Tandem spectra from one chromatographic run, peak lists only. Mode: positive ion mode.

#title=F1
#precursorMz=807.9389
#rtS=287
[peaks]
- 159.0928/9
- 184.0730/9
- 187.1054/12
- 229.1556/100
- 644.3482/9
- 693.8661/16
- 694.8765/11
- 806.3751/9
- 806.4358/13
- 807.9348/22

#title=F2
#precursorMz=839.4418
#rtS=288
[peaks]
- 276.1134/59
- 347.1628/66
- 349.1512/100
- 448.2135/44
- 560.2316/56
- 677.2966/46
- 707.3048/44
- 732.8684/43
- 796.8870/67
- 797.3869/42

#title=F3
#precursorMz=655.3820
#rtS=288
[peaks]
- 201.1217/39
- 228.1333/32
- 229.1555/48
- 246.0933/61
- 359.1735/81
- 440.2846/47
- 442.2646/71
- 472.2656/62
- 509.2761/37
- 571.3266/100

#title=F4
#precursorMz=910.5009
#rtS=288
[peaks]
- 169.1320/71
- 229.1550/48
- 373.1507/33
- 425.2793/43
- 458.2348/33
- 486.2335/95
- 583.2852/31
- 654.3569/28
- 682.3480/100
- 683.3660/29

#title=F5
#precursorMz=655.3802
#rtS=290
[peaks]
- 212.1023/49
- 246.0908/30
- 359.1725/99
- 440.2859/32
- 442.2646/100
- 458.2476/29
- 472.2558/46
- 571.3254/78
- 572.3323/28
- 622.3564/29

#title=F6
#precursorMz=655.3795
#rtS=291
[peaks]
- 231.1725/34
- 246.0881/35
- 325.1847/33
- 359.1743/100
- 360.1771/27
- 442.2633/86
- 472.2589/52
- 509.2698/25
- 571.3262/69
- 572.3351/30

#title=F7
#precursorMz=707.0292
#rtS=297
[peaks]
- 120.0790/25
- 184.0707/15
- 202.0823/12
- 229.1552/100
- 243.1318/14
- 246.0872/13
- 279.1670/18
- 349.1493/13
- 373.1929/12
- 698.0128/12

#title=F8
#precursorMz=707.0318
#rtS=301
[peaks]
- 120.0786/27
- 184.0757/19
- 229.1552/100
- 246.0881/26
- 349.1493/31
- 448.2137/19
- 661.3558/19
- 703.6976/31
- 704.0288/43
- 704.3603/25

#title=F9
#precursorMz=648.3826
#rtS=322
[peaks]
- 217.1362/22
- 229.1518/100
- 230.1566/14
- 287.1698/22
- 315.1615/30
- 357.1759/26
- 485.2663/16
- 582.8460/11
- 596.4164/12
- 640.3682/23

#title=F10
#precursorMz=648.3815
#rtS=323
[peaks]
- 120.0842/16
- 229.1551/100
- 230.1575/9
- 315.1652/15
- 339.1642/9
- 428.2556/10
- 467.2641/11
- 470.2535/8
- 598.3577/10
- 640.3726/10

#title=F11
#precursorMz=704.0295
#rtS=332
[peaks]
- 177.0841/7
- 183.2117/6
- 184.0741/100
- 245.1295/7
- 247.1432/7
- 339.2903/22
- 563.5388/6
- 570.6694/6
- 646.3205/7
- 704.0251/6

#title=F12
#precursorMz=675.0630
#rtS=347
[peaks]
- 182.0869/12
- 184.0744/100
- 185.0793/13
- 229.1250/12
- 243.1408/12
- 285.0943/11
- 299.1711/12
- 420.2229/13
- 496.2845/13
- 672.3735/17

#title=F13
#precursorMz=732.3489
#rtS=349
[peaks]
- 184.0736/100
- 337.2700/24
- 339.2892/66
- 340.2935/18
- 457.2188/15
- 493.7735/23
- 589.5591/25
- 591.5599/18
- 604.7737/22
- 659.3094/19

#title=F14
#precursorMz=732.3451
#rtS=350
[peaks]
- 104.0528/32
- 136.0770/26
- 184.0710/100
- 269.1077/27
- 339.2880/29
- 512.2449/42
- 513.2369/30
- 604.7689/35
- 659.3120/67
- 660.3074/26

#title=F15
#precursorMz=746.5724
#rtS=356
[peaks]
- 136.0748/14
- 171.0999/9
- 184.0746/100
- 185.0874/13
- 201.0907/9
- 361.2790/11
- 437.1895/14
- 506.3150/9
- 605.5480/93
- 606.5514/25

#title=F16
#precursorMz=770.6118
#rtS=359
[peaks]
- 95.0844/5
- 120.0786/9
- 123.0386/5
- 184.0733/100
- 184.1140/5
- 185.0742/11
- 264.2655/11
- 627.5330/6
- 631.4996/5
- 730.2327/6

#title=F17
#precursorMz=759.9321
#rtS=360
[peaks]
- 168.0649/27
- 184.0733/59
- 186.0774/29
- 204.0880/31
- 264.2672/31
- 274.0914/100
- 292.1004/27
- 366.1399/51
- 520.5087/48
- 657.2406/25

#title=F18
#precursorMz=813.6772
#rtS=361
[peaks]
- 168.0637/8
- 184.0728/100
- 185.0766/7
- 204.0844/13
- 207.9964/37
- 264.2707/11
- 274.0944/7
- 366.1360/10
- 630.5463/6
- 813.6830/7

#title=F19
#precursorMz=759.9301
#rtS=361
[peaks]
- 168.0645/22
- 184.0753/74
- 204.0845/100
- 274.0925/77
- 292.1016/46
- 366.1371/99
- 520.5128/35
- 521.5174/26
- 617.5815/23
- 619.6095/32

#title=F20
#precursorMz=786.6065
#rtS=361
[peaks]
- 184.0749/57
- 339.2924/13
- 352.3121/5
- 601.5276/5
- 603.5362/28
- 604.5381/13
- 605.5511/100
- 606.5553/15
- 639.3591/6
- 786.6053/31

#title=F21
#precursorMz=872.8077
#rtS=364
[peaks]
- 343.1971/11
- 437.1935/28
- 444.3277/10
- 453.1709/29
- 454.1685/9
- 455.1649/18
- 457.2052/13
- 459.2170/10
- 462.3414/100
- 463.3435/12

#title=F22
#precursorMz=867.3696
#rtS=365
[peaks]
- 415.2055/3
- 437.1931/16
- 453.1659/100
- 454.1719/24
- 455.1668/9
- 603.5377/5

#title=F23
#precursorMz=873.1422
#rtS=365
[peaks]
- 343.1945/12
- 437.1927/18
- 444.3255/9
- 453.1693/14
- 454.1676/10
- 455.1695/12
- 457.1966/12
- 462.3411/100
- 463.3431/16
- 873.1472/9

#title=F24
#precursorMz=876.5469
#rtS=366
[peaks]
- 187.1434/23
- 264.2677/48
- 282.2778/73
- 300.2905/16
- 343.1964/10
- 437.1968/10
- 444.3330/77
- 445.3393/15
- 462.3410/100
- 463.3468/27

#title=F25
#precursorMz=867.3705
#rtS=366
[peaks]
- 136.0760/4
- 197.0849/3
- 437.1909/9
- 453.1662/100
- 454.1674/31
- 455.1667/11
- 455.2270/4
- 603.5291/4
- 604.5474/6
- 605.5521/4

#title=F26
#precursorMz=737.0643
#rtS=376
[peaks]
- 161.0895/40
- 172.0719/35
- 184.0728/81
- 249.1573/100
- 277.1534/66
- 403.1955/73
- 516.2814/51
- 518.2961/54
- 645.3123/60
- 669.3613/45

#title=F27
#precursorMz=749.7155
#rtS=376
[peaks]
- 184.0729/43
- 249.1581/100
- 277.1520/69
- 361.2719/77
- 362.2725/52
- 390.2747/58
- 437.1853/34
- 605.5479/62
- 606.5546/60
- 749.7171/32

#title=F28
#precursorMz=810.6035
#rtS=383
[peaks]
- 184.0727/100
- 207.9987/14
- 216.1243/6
- 337.2686/6
- 338.2709/6
- 361.2701/6
- 605.5381/5
- 627.5267/16
- 629.5543/7
- 810.6094/10

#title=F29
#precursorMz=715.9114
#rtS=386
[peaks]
- 184.0725/61
- 299.1467/12
- 301.1288/14
- 339.2909/25
- 413.1885/12
- 437.1988/23
- 575.4990/14
- 592.7360/11
- 611.7700/12
- 715.9129/100

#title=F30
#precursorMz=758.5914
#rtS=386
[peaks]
- 184.0725/84
- 186.0739/14
- 204.0875/54
- 274.0901/100
- 292.1019/32
- 339.2903/25
- 366.1397/46
- 520.5029/41
- 521.5116/17
- 615.5608/15

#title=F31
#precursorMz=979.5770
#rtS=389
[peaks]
- 337.2697/24
- 361.2727/100
- 362.2691/19
- 479.2969/16
- 480.3051/19
- 482.3295/23
- 502.2976/47
- 503.2969/20
- 504.2947/15
- 542.3066/14

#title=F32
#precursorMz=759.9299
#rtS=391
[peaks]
- 184.0736/100
- 204.0871/32
- 274.0917/47
- 292.1013/21
- 337.2712/14
- 339.2880/25
- 366.1390/41
- 520.5079/25
- 577.5145/17
- 619.5951/15

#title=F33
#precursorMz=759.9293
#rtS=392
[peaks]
- 184.0730/100
- 204.0859/33
- 274.0911/62
- 292.1010/33
- 339.2894/16
- 366.1382/62
- 520.5082/36
- 521.5126/15
- 577.5138/12
- 619.6046/15

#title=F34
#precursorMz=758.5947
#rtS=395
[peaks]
- 138.0545/14
- 168.0645/19
- 184.0728/100
- 197.0446/12
- 204.0847/18
- 264.2670/31
- 274.0935/29
- 339.2869/18
- 366.1387/23
- 520.5050/15

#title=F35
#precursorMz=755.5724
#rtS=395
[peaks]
- 136.0770/31
- 184.0742/100
- 204.0860/28
- 337.2768/39
- 339.2894/71
- 363.2867/63
- 366.1331/23
- 397.1859/20
- 613.5515/47
- 614.5584/48

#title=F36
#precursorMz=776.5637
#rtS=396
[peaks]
- 105.0692/6
- 184.0725/100
- 185.0764/7
- 264.2644/7
- 361.2833/19
- 387.2945/19
- 591.5359/9
- 591.5705/7
- 633.3524/7
- 774.6376/8

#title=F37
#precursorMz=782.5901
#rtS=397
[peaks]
- 146.9797/6
- 184.0726/100
- 337.2744/11
- 338.2761/6
- 339.2901/13
- 361.2687/9
- 363.2901/7
- 389.3010/8
- 393.2993/5
- 642.5956/5

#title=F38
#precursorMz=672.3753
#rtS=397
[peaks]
- 138.0536/15
- 144.0646/7
- 162.0741/8
- 168.0663/5
- 184.0732/100
- 204.0849/4
- 264.2689/17
- 265.2717/6
- 282.2777/10
- 339.2867/10

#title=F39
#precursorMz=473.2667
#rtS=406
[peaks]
- 153.0897/7
- 155.0164/6
- 195.0061/8
- 219.1664/7
- 259.1394/7
- 313.2809/17
- 338.2684/6
- 433.2306/100
- 433.3401/7
- 440.6654/7

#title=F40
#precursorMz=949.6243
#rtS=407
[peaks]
- 104.1068/7
- 184.0744/5
- 496.3385/100
- 497.3405/24
- 498.3434/4
- 518.3181/13
- 519.3210/4

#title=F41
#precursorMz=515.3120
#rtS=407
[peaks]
- 86.0996/4
- 104.1072/34
- 146.9799/4
- 313.2719/13
- 459.2459/100
- 460.2503/9
- 478.3264/9
- 485.7828/5
- 515.3116/18

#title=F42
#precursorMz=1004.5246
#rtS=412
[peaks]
- 184.0766/8
- 283.1252/7
- 339.2833/6
- 480.3083/20
- 481.3065/15
- 522.3522/100
- 523.3550/21
- 524.2988/12
- 525.3081/6
- 544.3389/6

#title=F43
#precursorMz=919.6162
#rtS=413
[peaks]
- 339.2895/44
- 340.2892/12
- 397.2695/21
- 419.2515/7
- 422.3006/16
- 440.3122/97
- 441.3169/23
- 462.2969/25
- 480.3074/100
- 481.3116/34

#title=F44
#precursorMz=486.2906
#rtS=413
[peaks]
- 98.9845/8
- 155.0087/10
- 173.0196/5
- 239.2331/4
- 313.2716/100
- 314.2768/22

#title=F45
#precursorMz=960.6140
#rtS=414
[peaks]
- 339.2891/39
- 340.2936/8
- 419.2559/3
- 462.2976/19
- 480.3074/100
- 481.3112/28
- 482.3173/5
- 482.3604/21
- 483.3632/5

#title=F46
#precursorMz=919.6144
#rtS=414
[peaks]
- 339.2900/38
- 397.2697/15
- 438.2934/16
- 440.3130/76
- 441.3160/9
- 462.2952/16
- 480.3089/100
- 481.3115/32
- 482.3601/43
- 483.3623/13

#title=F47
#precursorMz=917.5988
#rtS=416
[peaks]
- 339.2883/31
- 340.2923/8
- 438.2975/37
- 439.3005/8
- 462.2977/17
- 463.3000/4
- 480.3084/76
- 481.3120/16
- 482.3604/100
- 483.3629/23

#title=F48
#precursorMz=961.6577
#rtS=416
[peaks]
- 184.0736/7
- 339.2880/10
- 438.2976/7
- 480.3081/18
- 481.3131/6
- 482.3607/78
- 483.3629/19
- 522.3556/100
- 523.3586/28
- 524.3606/6

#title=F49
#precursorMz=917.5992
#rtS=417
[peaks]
- 339.2866/20
- 340.2915/7
- 438.3012/15
- 462.2993/8
- 480.3453/100
- 481.3476/26
- 482.3597/71
- 483.3650/18
- 522.3475/5
- 544.3383/17

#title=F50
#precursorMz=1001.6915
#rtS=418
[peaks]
- 104.1052/9
- 184.0715/8
- 480.3441/60
- 481.3470/19
- 482.3546/23
- 502.3200/4
- 522.3544/100
- 523.3576/30
- 544.3379/9
- 1001.6915/25

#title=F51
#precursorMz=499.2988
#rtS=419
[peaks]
- 86.0978/11
- 104.1080/31
- 121.1033/20
- 184.0732/41
- 313.2722/13
- 361.2730/28
- 443.2537/100
- 459.2488/47
- 480.3375/12
- 496.3384/17

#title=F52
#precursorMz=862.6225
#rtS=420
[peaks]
- 184.0714/40
- 264.2657/100
- 265.2706/30
- 502.4923/26
- 520.5051/88
- 521.5103/47
- 603.5258/64
- 604.5390/27
- 605.5460/38
- 844.6161/31

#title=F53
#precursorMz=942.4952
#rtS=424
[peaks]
- 204.0857/25
- 274.0935/21
- 292.1051/48
- 366.1400/100
- 367.1424/21
- 464.3210/18
- 508.3785/33
- 520.5026/44
- 657.2344/63
- 658.2376/31

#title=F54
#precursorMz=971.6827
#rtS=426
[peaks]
- 104.1060/4
- 464.3126/13
- 506.3252/9
- 508.3745/100
- 509.3799/25
- 510.3515/10
- 530.3580/4

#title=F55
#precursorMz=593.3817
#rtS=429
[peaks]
- 240.2270/30
- 260.2001/27
- 268.2258/67
- 285.1583/37
- 319.1399/41
- 382.2683/100
- 383.2714/31
- 467.3619/29
- 544.3494/70
- 577.1277/26

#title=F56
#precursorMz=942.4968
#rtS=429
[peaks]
- 204.0863/18
- 274.0915/30
- 292.1023/47
- 366.1393/100
- 367.1406/15
- 452.3099/19
- 520.5082/16
- 657.2333/42
- 658.2373/27
- 845.6100/21

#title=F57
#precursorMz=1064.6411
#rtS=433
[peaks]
- 204.0844/17
- 264.2689/8
- 366.1362/15
- 448.3242/8
- 464.3106/100
- 465.3156/37
- 466.3188/12
- 520.5132/12
- 571.2899/9
- 766.5622/10

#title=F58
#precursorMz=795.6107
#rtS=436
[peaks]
- 184.0728/100
- 185.0772/8
- 339.2972/3
- 341.3079/5
- 605.5499/4
- 606.5490/22
- 607.5554/15
- 608.5605/5
- 655.5627/5
- 792.5792/3

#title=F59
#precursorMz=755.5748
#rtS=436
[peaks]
- 109.1025/6
- 184.0730/100
- 185.0779/5
- 337.2736/21
- 339.2884/22
- 362.2759/6
- 363.2906/20
- 392.2911/8
- 613.5571/9
- 617.5807/6

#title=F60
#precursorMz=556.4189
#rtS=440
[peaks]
- 102.0919/9
- 123.1173/7
- 255.2341/41
- 256.2336/8
- 312.2887/100
- 313.2966/17
- 313.3440/4
- 338.3003/5
- 497.3003/4
- 556.4205/10

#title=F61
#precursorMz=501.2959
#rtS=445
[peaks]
- 164.0059/5
- 195.0011/4
- 341.3033/16
- 361.2741/8
- 363.2891/5
- 381.2959/4
- 443.2538/13
- 461.2605/100
- 462.2676/10
- 477.2280/5

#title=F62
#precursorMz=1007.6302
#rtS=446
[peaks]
- 341.3028/6
- 464.3107/4
- 482.3237/22
- 483.3252/8
- 524.3699/100
- 525.3737/28
- 526.3770/6

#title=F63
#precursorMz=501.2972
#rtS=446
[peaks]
- 146.0008/4
- 195.0064/3
- 341.3030/16
- 361.2761/12
- 443.2529/25
- 461.2630/100
- 462.2672/8

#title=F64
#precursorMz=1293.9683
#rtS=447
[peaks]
- 184.0728/35
- 482.3176/19
- 524.3691/86
- 525.3747/21
- 546.3563/24
- 770.6057/51
- 771.6115/26
- 810.6088/11
- 1291.9580/17
- 1293.9661/100

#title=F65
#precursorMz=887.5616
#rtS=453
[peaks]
- 184.0734/32
- 268.2697/13
- 339.2905/13
- 341.3038/38
- 395.3130/12
- 625.5170/41
- 627.5321/100
- 628.5357/52
- 629.5452/54
- 630.5449/15

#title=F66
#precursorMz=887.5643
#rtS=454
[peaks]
- 184.0716/46
- 283.0156/15
- 341.3041/86
- 625.5101/18
- 626.5189/12
- 627.5309/100
- 628.5328/52
- 629.5477/57
- 630.5501/16
- 631.5519/13

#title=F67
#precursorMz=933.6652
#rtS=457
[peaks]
- 294.3141/5
- 312.3262/6
- 448.3222/7
- 466.3278/100
- 467.3310/26
- 468.3394/13

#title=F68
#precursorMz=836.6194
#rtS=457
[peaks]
- 184.0718/100
- 294.3147/6
- 361.2643/10
- 362.2771/8
- 363.2904/6
- 466.3255/14
- 532.3707/9
- 653.5460/5
- 695.6318/5
- 836.6081/7

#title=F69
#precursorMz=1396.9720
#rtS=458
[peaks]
- 466.3276/100
- 467.3294/24
- 468.3404/6
- 931.6500/21
- 932.6532/10
- 933.6568/3

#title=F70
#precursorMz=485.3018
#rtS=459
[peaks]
- 176.9929/10
- 194.9980/5
- 228.9757/6
- 294.3149/5
- 295.3224/4
- 364.9700/4
- 427.2555/12
- 445.2673/100
- 446.2725/4
- 479.2482/7

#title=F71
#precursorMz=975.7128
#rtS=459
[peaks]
- 466.3273/14
- 508.3743/39
- 509.3781/15
- 510.3902/100
- 511.3931/31
- 512.3922/5

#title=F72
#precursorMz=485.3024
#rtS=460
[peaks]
- 139.0726/6
- 140.0777/5
- 145.9992/5
- 176.9931/25
- 195.0060/5
- 294.3177/7
- 341.3036/6
- 427.2537/20
- 445.2687/100
- 446.2719/7

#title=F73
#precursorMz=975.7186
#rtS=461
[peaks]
- 104.1072/16
- 266.2874/11
- 466.3211/31
- 508.3723/100
- 509.3834/15
- 510.3890/50
- 511.3916/15
- 630.6132/32
- 631.6204/15
- 954.7192/14

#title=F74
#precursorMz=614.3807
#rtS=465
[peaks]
- 138.0555/100
- 168.0668/52
- 186.0773/25
- 204.0873/50
- 264.2666/90
- 265.2721/26
- 366.1420/18
- 502.4990/19
- 520.5060/68
- 521.5115/28

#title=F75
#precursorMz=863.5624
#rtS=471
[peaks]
- 184.0738/53
- 264.2657/14
- 389.2983/12
- 502.4972/9
- 520.5096/10
- 521.5076/10
- 603.5314/100
- 604.5351/37
- 605.5451/44
- 606.5459/17

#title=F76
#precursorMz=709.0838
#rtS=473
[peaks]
- 184.0724/100
- 185.0750/13
- 186.0762/5
- 705.5838/6
- 706.5419/8
- 706.5857/10

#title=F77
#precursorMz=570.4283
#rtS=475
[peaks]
- 181.0972/76
- 219.1729/22
- 220.1762/8
- 237.1593/100
- 238.1629/11
- 293.2206/15
- 329.1517/35
- 385.2119/46
- 441.2704/29
- 442.2724/9

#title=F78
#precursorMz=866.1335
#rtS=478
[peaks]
- 184.0718/37
- 520.5130/23
- 521.5062/17
- 603.5348/100
- 604.5380/67
- 605.5337/34
- 606.5532/18
- 844.6016/16
- 862.6438/18
- 866.1320/15

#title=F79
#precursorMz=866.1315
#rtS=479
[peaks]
- 184.0731/10
- 520.5047/14
- 540.5270/11
- 603.5316/100
- 604.5332/60
- 605.5449/48
- 606.5524/24
- 844.5977/10
- 863.6493/11
- 866.1320/24

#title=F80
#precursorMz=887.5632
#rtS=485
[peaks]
- 184.0732/34
- 267.2651/11
- 283.0141/12
- 341.3040/43
- 342.3058/13
- 625.5072/10
- 627.5319/100
- 628.5338/44
- 629.5469/43
- 630.5505/28

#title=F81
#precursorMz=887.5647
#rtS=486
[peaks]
- 184.0717/66
- 203.1762/9
- 283.0166/10
- 341.3041/41
- 342.3108/10
- 625.5095/13
- 627.5345/100
- 628.5351/67
- 629.5486/45
- 630.5579/17

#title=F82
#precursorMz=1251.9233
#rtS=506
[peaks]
- 184.0717/47
- 366.1436/10
- 755.5729/10
- 758.5692/100
- 759.5722/55
- 760.5807/89
- 761.5908/34
- 766.5667/9
- 780.5555/11
- 1249.7493/13

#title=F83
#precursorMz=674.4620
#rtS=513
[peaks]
- 184.0734/100
- 185.0808/17
- 267.1201/31
- 279.2638/13
- 323.1836/43
- 324.1918/15
- 416.1749/13
- 527.3019/13
- 533.4879/12
- 545.3066/12

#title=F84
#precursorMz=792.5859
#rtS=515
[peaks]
- 184.0732/100
- 185.0759/6
- 605.5487/24
- 606.5513/13
- 607.5560/3
- 733.5118/6
- 792.5861/8

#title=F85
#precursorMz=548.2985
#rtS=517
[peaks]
- 86.0973/7
- 117.0674/8
- 119.0850/100
- 120.0913/12
- 133.0654/19
- 135.0784/10
- 184.0708/6
- 263.1298/26
- 307.1187/7
- 361.2676/7

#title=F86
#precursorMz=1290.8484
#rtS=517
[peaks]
- 184.0737/20
- 756.5510/7
- 757.5503/3
- 758.5698/65
- 759.5722/30
- 760.5834/100
- 761.5850/50
- 762.5891/13
- 782.5571/3
- 806.5745/4

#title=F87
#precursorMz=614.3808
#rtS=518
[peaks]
- 138.0541/70
- 168.0643/75
- 186.0752/30
- 204.0855/35
- 264.2668/100
- 265.2668/35
- 282.2805/24
- 366.1363/25
- 502.4951/40
- 520.5103/45

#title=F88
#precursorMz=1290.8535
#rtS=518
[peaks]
- 184.0729/37
- 756.5539/7
- 758.5698/37
- 759.5842/20
- 760.5818/100
- 761.5821/35
- 762.5896/17
- 770.6085/9
- 782.5645/11
- 806.5794/10

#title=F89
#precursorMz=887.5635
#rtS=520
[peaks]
- 184.0724/99
- 283.0146/10
- 341.3046/43
- 625.5339/12
- 627.5300/100
- 628.5433/24
- 629.5465/28
- 630.5622/24
- 883.7720/10
- 884.7520/13

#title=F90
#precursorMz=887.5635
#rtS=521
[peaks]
- 184.0735/80
- 283.0195/13
- 341.3054/35
- 342.3142/11
- 626.5155/10
- 627.5351/100
- 628.5413/47
- 629.5499/60
- 630.5492/20
- 884.8010/12

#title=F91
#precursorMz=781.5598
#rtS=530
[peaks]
- 184.0729/100
- 639.5701/3
- 723.4930/4
- 781.5569/5

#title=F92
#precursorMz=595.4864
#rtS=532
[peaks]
- 86.0991/6
- 104.1086/69
- 111.0821/5
- 124.9999/20
- 125.1136/5
- 177.0891/5
- 184.0723/100
- 310.3107/13
- 323.1845/7
- 595.4844/23

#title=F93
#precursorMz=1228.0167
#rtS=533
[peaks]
- 184.0760/19
- 366.1401/50
- 758.5690/54
- 759.5684/18
- 760.5814/100
- 761.5909/39
- 762.5992/8
- 782.5643/7
- 785.5860/5
- 808.5737/4

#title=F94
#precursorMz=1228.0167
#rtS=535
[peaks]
- 184.0725/46
- 366.1394/60
- 756.5497/11
- 758.5643/51
- 759.5654/26
- 760.5796/100
- 761.5862/72
- 762.5998/15
- 766.5670/12
- 782.5605/13

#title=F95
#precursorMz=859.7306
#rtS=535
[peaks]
- 184.0728/100
- 185.0758/10
- 856.7149/12
- 857.7190/9

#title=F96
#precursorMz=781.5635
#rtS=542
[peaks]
- 184.0726/100
- 185.0756/3
- 361.2719/3
- 389.3027/5
- 639.5695/3
- 723.4911/6
- 781.5560/6

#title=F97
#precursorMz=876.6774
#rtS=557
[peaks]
- 184.0731/100
- 185.0753/6
- 817.5947/5
- 874.6709/4
- 876.6793/16

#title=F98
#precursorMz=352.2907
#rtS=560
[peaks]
- 82.0645/3
- 86.0954/5
- 124.9998/7
- 184.0729/100
- 185.0758/3
- 256.2606/6
- 264.2678/51
- 265.2722/18

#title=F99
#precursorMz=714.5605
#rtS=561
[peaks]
- 184.0731/100
- 185.0788/3
- 337.2761/4
- 339.2861/5
- 575.5026/4
- 577.5205/5
- 666.4796/8
- 667.4840/4
- 703.5710/7

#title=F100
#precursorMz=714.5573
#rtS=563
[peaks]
- 184.0725/100
- 339.2886/7
- 575.5005/3
- 577.5144/9
- 666.4838/5
- 703.5754/4

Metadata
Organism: Homo sapiens
Mass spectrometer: maXis
Sample: clinical group: cystic fibrosis; material: sputum; extract: ethyl acetate and methanol; method: Bruker maXis Impact II, C18 reversed-phase LC-MS/MS
Title: Longitudinal CF Sputum Samples
Keywords: Cystic Fibrosis
